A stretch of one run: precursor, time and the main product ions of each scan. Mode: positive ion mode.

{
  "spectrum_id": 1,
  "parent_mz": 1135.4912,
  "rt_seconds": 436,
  "ions": [[109.0432,5],[127.0638,7],[145.0706,30],[163.0852,62],[163.1291,5],[164.0903,8],[271.1229,7],[289.1400,11],[325.1649,100],[326.1718,17],[327.1662,5],[348.1275,22],[487.2517,19],[899.0491,4]]
}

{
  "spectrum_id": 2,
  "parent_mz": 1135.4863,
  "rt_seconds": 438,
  "ions": [[97.0477,5],[127.0619,4],[145.0748,23],[163.0872,28],[289.1422,11],[325.1661,100],[326.1718,5],[327.1743,4],[348.1255,9],[349.1364,5],[451.2206,3],[487.2440,16],[488.2424,4],[489.2453,4]]
}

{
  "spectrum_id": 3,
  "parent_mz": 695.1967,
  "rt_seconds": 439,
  "ions": [[136.0595,8],[136.0861,52],[137.0865,13],[145.0717,8],[342.0842,7],[348.1281,61],[349.1223,10],[437.1991,7],[538.2769,6],[540.1279,6],[558.0978,6],[558.1397,7],[622.1300,100],[623.1212,21]]
}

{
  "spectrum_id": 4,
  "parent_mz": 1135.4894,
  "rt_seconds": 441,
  "ions": [[97.0445,4],[136.0826,5],[145.0708,38],[163.0858,35],[289.1398,11],[325.1645,100],[326.1696,9],[348.1192,11],[487.2486,11],[650.3348,3],[890.1085,3]]
}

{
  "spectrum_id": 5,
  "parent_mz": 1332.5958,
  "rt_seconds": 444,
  "ions": [[146.0771,7],[163.0854,14],[165.0943,6],[325.1647,100],[326.1709,49],[327.1602,8],[348.1247,13],[350.1165,6],[351.2148,7],[487.2453,49],[488.2375,6],[488.2721,6],[649.3319,7],[811.3845,6]]
}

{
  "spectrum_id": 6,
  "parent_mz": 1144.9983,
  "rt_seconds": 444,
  "ions": [[136.0813,7],[145.0792,11],[163.0949,8],[325.1683,100],[326.1610,21],[327.1612,8],[348.1308,24],[406.1985,7],[487.2465,67],[488.2554,12],[649.3104,22],[811.4009,14],[974.4860,9],[1135.5624,11]]
}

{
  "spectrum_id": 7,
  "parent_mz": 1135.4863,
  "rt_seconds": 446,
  "ions": [[145.0721,13],[146.0816,7],[163.0856,37],[164.0965,3],[169.0820,4],[250.1332,3],[289.1452,10],[320.1380,3],[325.1669,100],[326.1705,20],[348.1342,5],[487.2484,10],[649.3441,5],[980.3337,3]]
}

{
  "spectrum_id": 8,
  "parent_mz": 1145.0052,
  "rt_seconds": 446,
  "ions": [[97.0431,7],[145.0739,19],[163.0877,7],[325.1662,100],[326.1697,14],[327.1652,9],[327.1900,7],[349.1261,6],[487.2455,38],[649.3247,22],[811.3950,12],[973.4837,9],[973.5339,6],[1136.5807,5]]
}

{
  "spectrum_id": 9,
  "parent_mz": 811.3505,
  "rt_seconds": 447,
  "ions": [[97.0453,8],[127.0579,24],[136.0846,8],[145.0728,100],[146.0759,26],[163.0848,61],[278.1702,7],[285.1987,7],[325.1689,32],[326.1655,11],[370.1167,8],[434.1888,7],[523.1477,9],[699.9583,7]]
}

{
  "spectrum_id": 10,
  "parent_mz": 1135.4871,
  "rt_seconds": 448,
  "ions": [[115.0584,3],[145.0722,35],[163.0862,33],[271.1189,3],[289.1400,11],[325.1654,100],[326.1646,15],[327.1660,7],[348.1130,3],[348.1404,3],[487.2456,10],[488.2382,3],[757.0818,4],[1124.2720,3]]
}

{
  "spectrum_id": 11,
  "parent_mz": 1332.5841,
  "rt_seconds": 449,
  "ions": [[145.0727,12],[163.0902,16],[259.1248,7],[289.1367,14],[325.1684,100],[326.1740,28],[327.1823,8],[348.1338,9],[401.2206,6],[487.2521,40],[649.3275,25],[689.8806,7],[811.4130,11],[974.4958,10]]
}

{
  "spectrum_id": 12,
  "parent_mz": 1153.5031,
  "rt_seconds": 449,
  "ions": [[97.0456,6],[145.0792,12],[154.0950,5],[163.0832,23],[289.1429,5],[325.1668,100],[326.1710,25],[327.1630,6],[348.1090,7],[451.2329,5],[481.2115,5],[487.2447,18],[649.3282,8],[771.1863,6]]
}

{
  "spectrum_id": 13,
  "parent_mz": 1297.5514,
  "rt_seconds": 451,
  "ions": [[127.0651,4],[145.0723,12],[163.0871,32],[253.1156,4],[325.1650,100],[326.1719,16],[348.1278,7],[351.2109,4],[351.2338,4],[487.2543,19],[488.2462,4],[489.2601,4],[1123.5227,3],[1131.0632,4]]
}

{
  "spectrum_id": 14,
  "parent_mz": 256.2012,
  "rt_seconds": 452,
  "ions": [[98.0773,12],[99.0997,6],[108.0554,6],[111.0412,7],[124.1543,5],[127.1060,7],[152.1373,6],[169.1600,62],[170.1673,9],[195.1448,18],[197.1598,100],[198.1666,8],[209.1414,7],[239.1845,8]]
}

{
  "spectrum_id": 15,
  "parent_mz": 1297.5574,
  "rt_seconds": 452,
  "ions": [[145.0745,18],[163.0872,30],[289.1503,3],[290.1492,3],[325.1061,4],[325.1658,100],[326.1692,14],[487.2430,21],[488.2473,6],[649.3274,6]]
}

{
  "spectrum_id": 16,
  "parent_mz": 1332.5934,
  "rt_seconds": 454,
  "ions": [[127.0557,6],[163.0867,8],[250.0814,5],[289.1409,12],[325.1664,100],[326.1716,17],[348.1423,8],[451.2274,7],[487.2433,38],[488.2516,6],[649.3113,14],[649.3460,8],[650.3641,6],[973.4856,5]]
}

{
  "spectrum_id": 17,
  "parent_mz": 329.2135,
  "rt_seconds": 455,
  "ions": [[127.1058,100],[151.1003,5],[153.1594,6],[154.0963,7],[155.1070,72],[156.1100,8],[161.0856,6],[169.1590,29],[197.1641,6],[209.1642,6],[231.1336,9],[254.1918,7],[255.1976,7],[272.2204,10]]
}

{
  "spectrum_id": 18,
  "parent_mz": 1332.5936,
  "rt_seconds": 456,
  "ions": [[145.0770,13],[163.0867,24],[290.1463,7],[325.1669,100],[326.1730,21],[348.1268,10],[351.2106,5],[487.1883,5],[487.2451,29],[488.2458,8],[649.3177,9],[650.3299,8],[811.4056,5],[812.3810,5]]
}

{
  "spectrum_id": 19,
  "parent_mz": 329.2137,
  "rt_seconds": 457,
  "ions": [[127.1060,100],[128.1106,19],[145.0845,3],[149.0840,3],[154.9730,4],[155.1069,57],[156.1092,12],[169.1600,19],[176.0572,4],[197.1607,4],[227.1944,4],[252.1418,4],[272.1999,4],[296.9302,4]]
}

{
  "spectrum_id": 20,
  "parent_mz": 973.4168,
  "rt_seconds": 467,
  "ions": [[97.0391,15],[127.0674,6],[145.0736,42],[145.1564,6],[163.0580,8],[163.0858,100],[271.1272,8],[289.1306,11],[325.1691,85],[326.1693,17],[329.2323,15],[407.2369,7],[489.2766,6],[898.3412,6]]
}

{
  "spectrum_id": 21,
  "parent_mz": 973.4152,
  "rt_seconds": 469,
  "ions": [[127.0560,10],[137.0908,6],[145.0711,61],[146.0766,7],[155.1065,6],[163.0854,100],[164.0882,6],[247.1189,9],[289.1314,12],[325.1640,91],[326.1686,11],[327.1655,6],[487.2469,9],[514.0193,7]]
}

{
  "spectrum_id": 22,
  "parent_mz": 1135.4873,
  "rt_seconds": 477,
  "ions": [[97.0475,6],[127.0588,6],[145.0725,39],[147.0744,5],[163.0876,60],[305.1292,5],[325.1670,100],[326.1662,36],[327.1614,7],[347.1614,7],[412.1252,5],[488.2555,5],[649.3268,9],[973.3074,6]]
}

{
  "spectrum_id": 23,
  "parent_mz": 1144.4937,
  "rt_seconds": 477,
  "ions": [[145.0727,25],[161.1393,6],[163.0868,21],[289.1482,9],[325.1632,100],[326.1691,13],[487.2453,54],[488.2608,11],[649.3155,11],[811.3957,11],[812.3916,7],[974.4732,8],[993.1414,6],[1052.8320,7]]
}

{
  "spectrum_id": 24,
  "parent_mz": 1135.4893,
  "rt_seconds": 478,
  "ions": [[140.9277,5],[145.0687,22],[163.0868,55],[164.0874,6],[307.1499,6],[325.1638,100],[326.1745,16],[348.1517,7],[487.2422,14],[510.2511,7],[857.8097,6],[955.6263,5],[1005.5439,6],[1010.1651,6]]
}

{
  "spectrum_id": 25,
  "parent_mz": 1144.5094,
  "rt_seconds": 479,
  "ions": [[145.0674,15],[163.0873,19],[271.1248,8],[289.1389,8],[325.1644,100],[326.1728,10],[348.1288,15],[487.2504,22],[487.7731,11],[488.2501,15],[649.3185,18],[650.3239,24],[651.3229,8],[811.4095,16]]
}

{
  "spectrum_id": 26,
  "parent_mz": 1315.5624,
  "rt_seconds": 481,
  "ions": [[145.0742,9],[163.0851,20],[163.1472,7],[164.0968,8],[289.1456,24],[325.1664,100],[326.1622,9],[348.1300,9],[487.2434,36],[488.2487,7],[489.2444,9],[649.3159,9],[732.1994,10],[944.8033,8]]
}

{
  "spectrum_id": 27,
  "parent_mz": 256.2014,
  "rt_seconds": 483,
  "ions": [[98.0751,13],[99.1082,4],[124.1308,7],[125.1380,3],[127.1042,5],[152.1335,9],[156.1091,4],[168.1760,3],[169.1610,53],[170.1657,7],[195.1483,3],[196.1766,4],[197.1602,100],[198.1606,10]]
}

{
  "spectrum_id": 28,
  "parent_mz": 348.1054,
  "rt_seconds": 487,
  "ions": [[97.0453,19],[128.0579,9],[134.0811,8],[136.0827,100],[137.0959,7],[152.0797,14],[165.1300,7],[189.1147,7],[201.9569,6],[226.9185,9],[270.1278,7],[271.2347,7],[272.0615,7],[293.1433,6]]
}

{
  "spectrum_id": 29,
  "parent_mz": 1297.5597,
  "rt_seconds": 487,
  "ions": [[145.0727,17],[163.0855,40],[221.1006,5],[253.1102,5],[265.1219,5],[289.1386,10],[306.1903,5],[325.1677,100],[326.1797,10],[327.1919,5],[414.2992,5],[451.2167,8],[487.2472,29],[649.3292,12]]
}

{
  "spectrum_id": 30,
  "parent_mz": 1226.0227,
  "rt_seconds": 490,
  "ions": [[145.0640,10],[163.0911,8],[325.0534,5],[325.1661,100],[326.1757,6],[431.9001,5],[487.2445,27],[488.3512,6],[649.3284,20],[650.3210,8],[811.3955,10],[812.3881,7],[887.1613,5],[1135.5443,6]]
}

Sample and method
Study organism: Colostethus panamansis
MS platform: maXis
Run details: medium: R2A broth; extract: ethyl acetate; setting: ventral skin
Data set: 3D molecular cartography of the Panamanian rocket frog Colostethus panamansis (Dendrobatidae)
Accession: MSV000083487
